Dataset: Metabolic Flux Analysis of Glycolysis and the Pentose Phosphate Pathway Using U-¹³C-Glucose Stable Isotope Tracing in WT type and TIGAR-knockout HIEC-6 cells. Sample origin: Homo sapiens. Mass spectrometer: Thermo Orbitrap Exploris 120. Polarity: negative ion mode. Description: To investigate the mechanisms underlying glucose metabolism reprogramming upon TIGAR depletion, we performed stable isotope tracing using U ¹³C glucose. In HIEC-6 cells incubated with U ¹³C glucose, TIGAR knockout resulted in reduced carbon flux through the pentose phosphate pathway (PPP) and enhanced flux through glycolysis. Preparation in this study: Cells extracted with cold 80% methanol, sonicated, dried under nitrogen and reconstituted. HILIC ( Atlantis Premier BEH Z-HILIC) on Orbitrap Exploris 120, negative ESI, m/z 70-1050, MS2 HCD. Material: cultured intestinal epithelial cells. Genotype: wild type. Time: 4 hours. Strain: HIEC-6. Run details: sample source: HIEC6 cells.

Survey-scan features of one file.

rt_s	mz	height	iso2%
268	238.031	3.6e5	-
268	672.007	3.5e5	-
268	166.984	1.7e5	-
268	663.057	1.6e5	-
268	171.039	9.2e5	-
268	196.994	8.6e5	-
268	221.031	7.3e5	-
268	178.984	4.3e5	-
268	215.065	3.4e5	-
268	85.004	3.2e5	-
268	189.966	2.8e5	-
268	261.053	2.5e5	-
268	250.985	2.1e5	-
268	208.974	1.7e5	-
268	249.987	1.7e5	-
268	239.060	1.5e5	-
268	154.947	1.2e6	-
268	88.040	7.7e5	-
268	172.958	7.6e5	-
268	179.056	1.9e5	-
268	190.963	1.5e5	-
269	298.130	2.6e5	-
269	83.025	2.6e5	-
269	256.091	2.5e5	-
269	106.981	2.4e5	-
269	510.067	1.4e5	-
269	167.044	1.1e6	-
269	332.090	7.7e5	-
269	251.063	6.8e5	-
269	223.028	6.7e5	-
269	257.076	3.1e5	-
269	98.949	2.7e5	-
269	232.925	2.2e5	-
269	570.088	1.7e5	-
269	428.064	1.6e5	-
269	406.082	1.6e5	-
269	251.005	1.6e5	-
269	82.030	1.6e5	-
269	488.085	1.5e5	-
269	253.086	1.5e6	-
269	487.178	6.2e5	-
269	248.053	3.5e5	-
269	499.218	2.5e5	-
269	258.987	2.1e5	-
269	329.087	2.1e5	-
270	205.018	2.7e5	-
270	421.137	1.7e5	-
270	559.122	6.3e5	-
270	295.102	3.2e5	-
270	168.047	1.6e5	-
270	314.110	1.4e6	-
270	101.072	1.2e6	-
270	84.045	1.1e6	-
270	100.934	7.6e5	-
270	477.119	7.3e5	-
270	494.117	3.8e5	-
270	237.091	3.2e5	-
270	667.152	2.8e5	-
270	199.986	2.8e5	-
270	99.950	2.0e5	-
270	86.025	1.4e5	-
270	203.087	1.3e6	-
270	563.167	1.1e6	-
270	146.059	1.0e6	-
270	244.974	1.0e6	-
270	201.071	7.9e5	-
270	817.266	5.5e5	-
270	348.049	4.6e5	-
270	347.051	4.6e5	-
270	813.221	4.3e5	-
270	82.030	3.8e5	-
270	899.269	3.0e5	-
270	585.149	2.8e5	-
270	503.146	2.3e5	-
270	895.224	2.0e5	-
270	97.041	1.5e5	-
270	332.020	1.5e5	-
271	395.116	1.2e6	-
271	649.215	1.0e6	-
271	731.218	7.3e5	-
271	125.036	6.3e5	-
271	245.972	4.5e5	-
271	182.987	3.7e5	-
271	349.046	2.4e5	-
271	202.074	2.2e5	-
271	985.316	2.2e5	-
271	981.272	2.1e5	-
271	315.117	9.5e5	-
271	115.921	4.8e5	-
271	727.173	4.4e5	-
271	330.024	3.4e5	-
271	335.095	3.3e5	-
271	168.989	3.1e5	-
271	493.120	2.7e5	-
271	98.025	2.3e5	-
271	809.176	2.3e5	-
271	671.196	1.8e5	-
271	839.247	1.4e5	-
271	243.976	1.2e6	-
271	645.170	6.8e5	-
